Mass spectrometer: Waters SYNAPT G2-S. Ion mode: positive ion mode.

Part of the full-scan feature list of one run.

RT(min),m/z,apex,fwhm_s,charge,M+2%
6.60,609.285,5.5e2,7,-,-
6.60,211.129,3.7e2,5,-,-
6.60,149.906,3.0e2,6,-,-
6.60,1034.552,2.7e2,8,-,-
6.60,109.970,1.2e2,10,-,-
6.61,259.093,6.7e2,4,-,-
6.61,307.858,3.0e2,43,-,-
6.61,102.954,1.9e2,24,-,-
6.63,653.308,8.3e2,6,-,-
6.63,648.354,7.6e2,4,-,-
6.63,295.188,7.1e2,4,-,-
6.63,329.155,4.7e2,9,-,-
6.63,613.317,3.4e2,3,-,-
6.63,110.960,1.6e2,19,-,-
6.63,247.889,1.3e2,11,-,-
6.65,177.126,2.9e2,21,-,-
6.65,527.761,2.3e2,9,-,-
6.65,579.404,2.2e2,11,-,-
6.65,662.335,2.0e2,4,-,-
6.65,267.158,1.4e2,7,-,-
6.65,241.885,1.3e2,15,-,-
6.66,217.103,6.9e2,21,-,-
6.66,307.095,2.9e2,4,-,-
6.66,536.763,2.1e2,16,-,-
6.66,257.171,1.9e2,4,-,-
6.66,273.220,1.7e2,6,-,-
6.66,108.961,1.7e2,22,-,-
6.67,251.162,4.4e2,4,-,-
6.67,239.089,2.8e2,7,-,-
6.67,919.707,2.5e2,31,-,-
6.67,197.917,1.7e2,6,-,-
6.67,289.139,1.4e2,6,-,-
6.69,181.121,8.8e2,5,-,-
6.69,539.258,5.7e2,4,-,-
6.69,149.022,5.0e2,8,-,-
6.69,193.915,1.5e2,11,-,-
6.69,171.099,1.5e2,12,-,-
6.69,124.087,1.2e2,15,-,-
6.71,271.149,2.5e2,6,-,-
6.71,903.726,2.1e2,15,-,-
6.72,170.095,3.1e2,7,-,-
6.72,262.855,3.0e2,20,-,-
6.72,237.146,1.3e2,8,-,-
6.74,96.971,2.2e2,50,-,-
6.74,158.096,1.7e2,12,-,-
6.75,143.958,1.9e2,53,-,-
6.75,301.159,1.8e2,9,-,-
6.77,128.970,1.9e2,7,-,-
6.77,140.994,1.7e2,16,-,-
6.79,648.353,9.7e2,3,-,-
6.79,99.968,3.3e2,37,-,-
6.79,175.148,3.2e2,12,-,-
6.79,212.879,2.6e2,12,-,-
6.79,275.887,2.3e2,10,-,-
6.79,247.893,1.8e2,8,-,-
6.79,188.936,1.4e2,9,-,-
6.81,193.157,5.0e2,6,-,-
6.81,616.290,4.6e2,6,-,-
6.81,413.263,3.3e2,7,1,-
6.81,315.177,2.6e2,8,-,-
6.81,180.080,2.3e2,4,-,-
6.81,187.125,1.7e2,14,-,-
6.81,527.758,1.4e2,8,-,-
6.81,87.944,1.3e2,10,-,-
6.83,184.884,6.9e2,13,-,-
6.83,578.401,4.4e2,10,-,-
6.83,268.908,2.8e2,26,-,-
6.83,213.108,2.7e2,36,-,-
6.83,165.990,2.2e2,21,-,-
6.83,297.215,2.0e2,14,-,-
6.83,234.860,1.9e2,11,-,-
6.83,229.067,1.8e2,14,-,-
6.83,119.084,1.8e2,9,-,-
6.83,109.100,1.5e2,7,-,-
6.83,105.070,1.4e2,8,-,-
6.83,121.101,1.1e2,5,-,-
6.83,207.136,8.6e1,6,-,-
6.84,249.146,1.9e2,28,-,-
6.84,396.790,1.2e2,6,-,-
6.86,588.297,6.4e2,5,-,-
6.86,305.149,6.3e2,5,-,-
6.86,262.111,3.1e2,5,-,-
6.86,881.747,2.9e2,8,-,-
6.86,893.702,2.8e2,10,-,-
6.86,191.105,2.5e2,6,-,-
6.86,359.141,2.0e2,5,-,-
6.86,185.885,1.7e2,11,-,-
6.86,239.085,1.6e2,11,-,-
6.86,91.053,8.9e1,8,-,-
6.88,156.889,3.3e2,44,-,-
6.88,290.855,2.8e2,11,-,-
6.88,792.297,2.6e2,11,-,-
6.88,71.940,2.4e2,18,-,-
6.88,135.117,2.0e2,10,-,-
6.90,304.123,1.1e3,6,-,-
6.90,321.240,9.9e2,6,-,-
6.90,609.284,7.8e2,6,1,-
6.90,251.162,5.8e2,6,-,-
6.90,209.115,2.7e2,8,-,-
6.90,303.883,2.1e2,14,-,-
